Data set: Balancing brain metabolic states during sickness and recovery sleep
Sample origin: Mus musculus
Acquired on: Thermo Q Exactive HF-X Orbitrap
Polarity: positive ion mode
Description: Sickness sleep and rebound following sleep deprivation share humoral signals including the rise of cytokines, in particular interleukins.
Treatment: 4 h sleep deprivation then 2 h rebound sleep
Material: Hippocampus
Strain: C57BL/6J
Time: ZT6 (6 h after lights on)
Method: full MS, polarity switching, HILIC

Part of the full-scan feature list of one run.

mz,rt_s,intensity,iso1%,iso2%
381.2008,88,3.6e6,-,-
338.3406,88,3.3e6,27,-
345.2736,88,2.6e6,-,-
746.6038,88,2.2e6,46,-
190.1434,88,1.4e6,-,-
570.2809,88,1.2e6,-,-
714.6028,88,1.2e6,-,-
163.0750,88,1.2e6,-,-
746.5668,88,1.1e6,-,-
512.4141,88,9.8e5,-,-
804.5511,88,9.5e5,-,-
741.6380,88,9.4e5,-,-
502.3724,88,8.8e5,-,-
190.3945,88,6.7e5,-,-
344.2209,88,6.2e5,-,-
796.5834,88,5.9e5,-,-
540.4454,88,5.1e5,-,-
438.3774,88,4.8e5,-,-
84.5076,89,3.8e6,-,-
415.1930,89,2.8e6,-,-
390.3200,89,2.8e6,-,-
84.5084,89,2.4e6,-,-
133.0644,89,2.3e6,-,-
103.0539,89,2.1e6,-,-
854.5668,89,1.8e6,47,-
373.2937,89,1.6e6,-,-
698.4970,89,1.5e6,-,-
84.6191,89,1.5e6,-,-
285.2569,89,1.4e6,-,-
263.1270,89,1.3e6,-,-
264.1950,89,1.2e6,-,-
553.5650,89,1.1e6,-,-
424.3619,89,1.1e6,-,-
814.6304,89,8.8e5,-,-
468.3434,89,8.0e5,-,-
634.4506,89,7.6e5,-,-
195.6398,89,7.1e5,-,-
408.3676,89,6.7e5,-,-
774.5979,89,6.6e5,-,-
190.3967,89,6.3e5,-,-
722.5022,89,6.1e5,-,-
312.3251,90,5.1e6,-,-
642.6009,90,3.5e6,49,-
105.0696,90,3.4e6,-,-
397.1997,90,3.3e6,-,-
118.0648,90,2.8e6,-,-
348.3097,90,2.6e6,-,-
706.5356,90,2.1e6,49,-
790.6207,90,2.1e6,-,-
285.6931,90,1.9e6,-,-
282.9050,90,1.8e6,-,-
379.2831,90,1.6e6,-,-
104.0618,90,1.6e6,-,-
253.2519,90,1.5e6,-,-
420.2519,90,1.2e6,-,-
129.0543,90,1.1e6,-,-
830.5667,90,1.1e6,-,-
468.3882,90,1.1e6,-,-
115.0539,90,1.0e6,-,-
190.1461,90,1.0e6,-,-
81.0697,90,8.6e5,-,-
89.6170,90,8.4e5,-,-
221.1165,90,8.3e5,-,-
133.1009,90,8.2e5,-,-
142.1223,90,7.6e5,-,-
277.1063,90,7.5e5,-,-
485.3566,90,7.2e5,-,-
314.1457,90,6.8e5,-,-
86.9511,90,6.6e5,-,-
81.3293,90,5.7e5,-,-
103.8009,91,4.6e6,-,-
103.8020,91,4.0e6,-,-
71.3230,91,3.3e6,-,-
270.2422,91,3.0e6,-,-
71.3236,91,2.7e6,-,-
108.0575,91,2.1e6,-,-
458.2331,91,2.0e6,-,-
108.0587,91,1.8e6,-,-
595.6120,91,1.6e6,-,-
357.2987,91,1.5e6,-,-
141.8933,91,1.5e6,-,-
141.8951,91,1.3e6,-,-
473.2632,91,1.3e6,-,-
111.0438,91,1.2e6,-,-
104.0518,91,1.2e6,-,-
518.2733,91,1.2e6,-,-
326.3042,91,1.1e6,-,-
836.6070,91,1.1e6,-,-
104.0528,91,1.0e6,-,-
613.5498,91,9.6e5,-,-
245.2258,91,8.3e5,-,-
142.1443,91,7.3e5,-,-
81.3287,91,7.2e5,-,-
227.1999,91,6.1e5,-,-
108.3094,91,5.6e5,-,-
173.0957,91,5.5e5,-,-
301.3204,92,5.9e6,-,-
296.2575,92,3.6e6,20,-
565.5650,92,2.8e6,-,-
285.3067,92,2.5e6,-,-
299.2571,92,2.0e6,-,-
263.2362,92,1.6e6,-,-
846.4395,92,1.4e6,-,-
72.0430,92,1.2e6,-,-
226.2159,92,1.2e6,-,-
153.0906,92,1.1e6,-,-
387.1917,92,1.1e6,-,-
125.0958,92,1.0e6,-,-
108.3085,92,7.3e5,-,-
74.5670,92,5.0e5,-,-
71.1976,92,4.4e5,-,-
270.2783,93,5.5e6,17,-
236.1121,93,3.9e6,-,-
300.2890,93,3.7e6,-,-
295.1166,93,3.4e6,-,-
732.6071,93,2.8e6,20,-
265.2517,93,2.3e6,-,-
441.2066,93,2.3e6,31,-
415.2242,93,2.2e6,-,-
105.0333,93,2.1e6,-,-
242.2108,93,2.0e6,-,-
415.2777,93,1.9e6,29,-
312.2522,93,1.9e6,-,-
316.2837,93,1.4e6,-,-
847.4428,93,1.3e6,-,-
284.3811,93,1.2e6,-,-
567.6065,93,1.1e6,-,-
111.0801,93,1.1e6,-,-
242.2473,93,1.1e6,-,-
214.2159,93,9.8e5,-,-
85.0280,93,8.0e5,-,-
393.2501,93,7.0e5,-,-
184.1692,93,6.9e5,-,-
95.0489,93,6.5e5,-,-
163.1477,93,6.2e5,-,-
119.0748,93,5.9e5,-,-
729.5881,94,5.6e6,55,-
297.2893,94,4.0e6,31,-
226.1795,94,3.5e6,-,-
109.1009,94,3.4e6,-,-
228.2316,94,3.2e6,20,-
313.1425,94,3.1e6,-,-
244.1902,94,2.7e6,-,-
243.1822,94,2.6e6,35,-
95.0853,94,2.3e6,-,-
133.0645,94,2.3e6,-,-
387.1790,94,2.1e6,-,-
250.1795,94,2.0e6,-,-
280.2630,94,1.8e6,-,-
256.2265,94,1.3e6,-,-
276.2316,94,1.2e6,-,-
256.2546,94,1.1e6,-,-
279.2311,94,8.8e5,-,-
484.2289,94,8.3e5,-,-
299.1478,94,8.2e5,-,-
314.2679,94,7.6e5,-,-
332.2783,94,7.4e5,-,-
99.0438,94,6.9e5,-,-
271.2450,94,6.7e5,-,-
502.2792,94,6.4e5,-,-
119.0958,94,6.4e5,-,-
567.4721,94,6.2e5,-,-
268.1898,95,4.3e6,21,-
225.0904,95,4.0e6,17,-
194.1116,95,3.3e6,-,-
211.0748,95,2.8e6,-,-
511.5180,95,2.1e6,-,-
566.5682,95,1.5e6,-,-
159.0648,95,1.4e6,-,-
149.0594,95,1.4e6,-,-
198.1847,95,1.4e6,-,-
287.3036,95,1.3e6,-,-
117.0696,95,1.3e6,-,-
316.2111,95,1.3e6,-,-
302.3235,95,1.2e6,-,-
404.2055,95,1.2e6,-,-
798.5302,95,1.1e6,-,-
121.1009,95,1.0e6,-,-
212.2004,95,9.7e5,-,-
93.0697,95,9.1e5,-,-
740.5198,95,8.9e5,-,-
108.0886,95,8.7e5,-,-
440.2099,95,8.4e5,-,-
139.1114,95,7.7e5,-,-
310.3092,95,6.7e5,-,-
453.3232,95,6.6e5,-,-
813.6096,95,5.4e5,-,-
132.0804,95,4.9e5,-,-
731.6042,97,5.5e6,-,-
200.2004,97,4.2e6,-,-
284.3352,97,4.1e6,26,-
285.2886,97,1.9e6,-,-
418.2190,97,1.8e6,-,-
260.1850,97,1.4e6,-,-
292.1745,97,1.4e6,-,-
344.3261,97,1.1e6,-,-
193.1583,97,8.9e5,-,-
239.2362,97,7.7e5,-,-
137.0958,97,7.4e5,-,-
179.1062,97,7.1e5,-,-
